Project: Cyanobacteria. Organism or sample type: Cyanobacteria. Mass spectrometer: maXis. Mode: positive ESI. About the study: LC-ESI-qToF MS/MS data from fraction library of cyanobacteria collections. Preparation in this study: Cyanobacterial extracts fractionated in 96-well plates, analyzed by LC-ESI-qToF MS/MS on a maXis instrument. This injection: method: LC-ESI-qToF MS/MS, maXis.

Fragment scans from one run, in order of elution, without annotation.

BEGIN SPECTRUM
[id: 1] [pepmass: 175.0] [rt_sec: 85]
|n|m/z|norm. int.|
|-----|-----|-----|
|1|90.5|13|
|2|91.5|8|
|3|98.0|15|
|4|99.0|8|
|5|99.5|16|
|6|107.0|44|
|7|108.0|8|
|8|108.5|18|
|9|116.0|36|
|10|117.0|6|
|11|117.0|13|
|12|125.0|15|
|13|126.0|7|
|14|127.5|6|
|15|129.5|13|
|16|137.0|72|
|17|137.1|7|
|18|137.5|12|
|19|137.9|8|
|20|138.0|19|
|21|146.0|100|
|22|147.0|13|
|23|147.5|8|
|24|148.0|6|
|25|150.0|11|
|26|155.0|9|
|27|158.0|7|
|28|163.1|8|
END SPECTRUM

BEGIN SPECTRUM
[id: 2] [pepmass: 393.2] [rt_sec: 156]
|n|m/z|norm. int.|
|-----|-----|-----|
|1|149.0|12|
|2|201.9|12|
|3|253.0|7|
|4|254.9|8|
|5|257.0|9|
|6|258.0|9|
|7|259.7|9|
|8|261.9|7|
|9|283.0|9|
|10|293.9|10|
|11|307.2|9|
|12|313.2|8|
|13|314.9|7|
|14|316.9|8|
|15|323.0|8|
|16|336.3|9|
|17|345.2|9|
|18|391.2|6|
|19|393.2|100|
|20|393.3|7|
END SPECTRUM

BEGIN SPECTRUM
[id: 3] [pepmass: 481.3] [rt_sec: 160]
|n|m/z|norm. int.|
|-----|-----|-----|
|1|51.5|4|
|2|103.3|4|
|3|153.5|5|
|4|172.0|4|
|5|241.9|4|
|6|247.6|4|
|7|251.5|5|
|8|279.2|5|
|9|283.4|5|
|10|285.4|5|
|11|290.2|5|
|12|299.8|4|
|13|305.8|6|
|14|320.9|4|
|15|332.8|4|
|16|356.5|5|
|17|363.9|5|
|18|369.9|5|
|19|375.4|4|
|20|380.9|4|
|21|381.9|4|
|22|388.0|4|
|23|403.3|4|
|24|406.5|5|
|25|467.6|5|
|26|479.2|5|
|27|481.3|100|
|28|481.3|5|
END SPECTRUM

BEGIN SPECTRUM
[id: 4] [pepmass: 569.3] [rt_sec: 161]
|n|m/z|norm. int.|
|-----|-----|-----|
|1|99.4|6|
|2|152.9|5|
|3|267.7|6|
|4|387.9|7|
|5|409.1|5|
|6|418.8|6|
|7|426.8|6|
|8|441.0|6|
|9|457.8|7|
|10|462.8|8|
|11|475.9|5|
|12|489.0|5|
|13|545.5|10|
|14|567.3|8|
|15|569.3|100|
END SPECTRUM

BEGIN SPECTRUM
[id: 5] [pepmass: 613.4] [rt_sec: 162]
|n|m/z|norm. int.|
|-----|-----|-----|
|1|272.9|5|
|2|332.9|3|
|3|346.4|4|
|4|380.9|3|
|5|443.3|3|
|6|457.9|4|
|7|461.0|4|
|8|462.0|3|
|9|471.9|3|
|10|472.7|4|
|11|474.9|4|
|12|496.5|3|
|13|522.8|3|
|14|535.8|4|
|15|549.3|3|
|16|553.9|3|
|17|579.5|4|
|18|611.3|10|
|19|611.4|3|
|20|613.3|100|
|21|613.5|3|
END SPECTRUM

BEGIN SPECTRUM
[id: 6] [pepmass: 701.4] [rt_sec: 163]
|n|m/z|norm. int.|
|-----|-----|-----|
|1|218.7|9|
|2|356.8|7|
|3|367.1|6|
|4|384.8|8|
|5|384.9|9|
|6|410.9|6|
|7|428.8|8|
|8|435.9|8|
|9|487.9|8|
|10|509.8|7|
|11|600.3|6|
|12|602.7|7|
|13|686.2|7|
|14|699.3|7|
|15|699.3|6|
|16|699.4|5|
|17|701.4|100|
END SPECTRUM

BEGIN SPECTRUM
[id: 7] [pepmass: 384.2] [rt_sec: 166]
|n|m/z|norm. int.|
|-----|-----|-----|
|1|45.1|8|
|2|113.8|8|
|3|123.2|6|
|4|136.9|9|
|5|137.0|8|
|6|147.7|7|
|7|178.1|8|
|8|178.4|8|
|9|191.2|8|
|10|199.1|9|
|11|205.0|11|
|12|205.1|100|
|13|206.1|9|
|14|210.9|8|
|15|225.0|8|
|16|237.9|8|
|17|239.1|9|
|18|267.0|9|
|19|273.9|8|
|20|274.9|9|
|21|276.1|8|
|22|304.0|8|
|23|309.0|9|
|24|317.0|7|
|25|321.1|8|
|26|372.9|12|
|27|381.2|7|
|28|384.2|8|
END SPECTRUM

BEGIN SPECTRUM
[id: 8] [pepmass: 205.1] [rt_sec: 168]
|n|m/z|norm. int.|
|-----|-----|-----|
|1|53.1|2|
|2|70.5|2|
|3|77.2|2|
|4|160.0|2|
|5|163.0|3|
|6|169.9|2|
|7|178.1|55|
|8|179.1|6|
|9|196.1|3|
|10|203.1|2|
|11|205.1|3|
|12|205.1|100|
END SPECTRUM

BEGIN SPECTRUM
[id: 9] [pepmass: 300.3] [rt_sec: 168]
|n|m/z|norm. int.|
|-----|-----|-----|
|1|151.0|7|
|2|161.0|7|
|3|178.1|7|
|4|180.0|6|
|5|181.1|7|
|6|183.0|9|
|7|186.1|7|
|8|187.0|7|
|9|191.4|8|
|10|203.1|8|
|11|205.1|14|
|12|210.1|7|
|13|211.1|9|
|14|220.9|7|
|15|221.0|7|
|16|223.0|7|
|17|223.9|7|
|18|235.2|7|
|19|239.2|6|
|20|241.0|8|
|21|263.7|6|
|22|264.2|7|
|23|271.9|7|
|24|275.3|6|
|25|298.2|7|
|26|300.0|7|
|27|300.3|100|
|28|300.4|7|
END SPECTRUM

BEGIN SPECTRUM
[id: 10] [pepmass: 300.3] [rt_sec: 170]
|n|m/z|norm. int.|
|-----|-----|-----|
|1|45.6|7|
|2|131.1|8|
|3|140.1|13|
|4|145.1|9|
|5|152.0|7|
|6|157.0|7|
|7|161.0|6|
|8|166.0|8|
|9|171.6|9|
|10|180.0|8|
|11|188.9|9|
|12|190.6|7|
|13|198.0|11|
|14|205.1|6|
|15|209.1|6|
|16|222.3|7|
|17|223.1|7|
|18|239.2|9|
|19|244.4|8|
|20|254.7|9|
|21|258.9|9|
|22|264.2|7|
|23|265.1|7|
|24|276.0|9|
|25|278.1|9|
|26|283.2|9|
|27|298.3|6|
|28|300.3|100|
END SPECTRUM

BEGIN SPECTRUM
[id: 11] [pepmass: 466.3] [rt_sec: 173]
|n|m/z|norm. int.|
|-----|-----|-----|
|1|129.1|10|
|2|157.1|10|
|3|161.1|10|
|4|170.9|10|
|5|173.1|10|
|6|183.1|10|
|7|199.1|14|
|8|203.2|11|
|9|213.2|10|
|10|227.1|23|
|11|243.1|10|
|12|247.8|10|
|13|253.2|10|
|14|311.3|10|
|15|332.3|11|
|16|337.3|15|
|17|337.3|12|
|18|338.3|13|
|19|374.0|10|
|20|374.9|12|
|21|412.3|100|
|22|413.3|28|
|23|419.3|10|
|24|430.3|21|
|25|431.3|11|
|26|448.3|17|
|27|449.3|11|
|28|463.3|16|
END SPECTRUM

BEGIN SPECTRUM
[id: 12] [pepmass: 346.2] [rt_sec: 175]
|n|m/z|norm. int.|
|-----|-----|-----|
|1|47.6|9|
|2|158.1|10|
|3|174.1|14|
|4|182.0|8|
|5|184.2|10|
|6|188.1|9|
|7|218.0|8|
|8|221.5|8|
|9|227.0|10|
|10|230.1|84|
|11|240.0|8|
|12|240.1|9|
|13|250.4|9|
|14|267.1|17|
|15|268.1|10|
|16|269.0|10|
|17|269.1|8|
|18|276.0|8|
|19|276.1|8|
|20|284.0|8|
|21|285.1|15|
|22|286.2|14|
|23|294.1|9|
|24|301.5|10|
|25|317.0|8|
|26|335.4|9|
|27|346.0|8|
|28|346.2|100|
END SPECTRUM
